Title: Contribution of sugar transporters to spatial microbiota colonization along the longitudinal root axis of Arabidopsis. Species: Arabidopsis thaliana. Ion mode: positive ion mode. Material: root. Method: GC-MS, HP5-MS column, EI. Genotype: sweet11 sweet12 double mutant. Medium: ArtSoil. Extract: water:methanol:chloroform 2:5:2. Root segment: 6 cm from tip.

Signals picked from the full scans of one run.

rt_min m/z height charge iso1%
12.80 99.0 1.7e3 - -
12.82 205.0 2.1e3 - -
12.82 307.1 7.7e3 1 32
12.82 189.0 3.5e3 - -
12.82 218.1 3.0e3 - -
12.82 277.1 2.1e3 - -
12.82 160.0 1.4e3 - -
12.83 204.0 2.7e3 - -
12.83 169.0 2.1e3 - -
12.83 219.0 1.4e3 - -
12.83 187.1 2.3e3 - -
12.83 303.1 1.5e3 1 23
12.83 139.0 1.4e3 - -
12.86 156.0 7.2e3 - -
12.86 155.1 6.2e3 - -
12.86 84.0 2.5e3 - -
12.86 90.0 1.8e3 - -
12.86 157.0 2.4e3 - -
12.86 83.0 2.4e3 - -
12.86 158.0 1.6e3 - -
12.86 289.1 1.4e3 - -
12.86 229.0 1.3e3 - -
12.87 243.0 1.9e3 1 29
12.87 146.0 1.7e3 - -
12.87 220.0 1.5e3 - -
12.90 181.0 1.5e3 - -
12.90 224.0 1.4e3 - -
12.90 128.0 3.7e3 - -
12.90 255.0 1.4e3 - -
12.90 85.0 2.7e3 - -
12.90 116.0 2.6e3 - -
12.90 166.0 2.0e3 - -
12.90 105.0 1.8e3 - -
12.90 110.0 1.4e3 - -
12.90 232.0 1.2e3 - -
12.91 261.1 2.2e3 - -
12.91 203.0 1.5e3 - -
12.91 205.0 1.5e3 - -
12.92 221.1 5.3e3 - -
12.92 129.0 5.2e3 - -
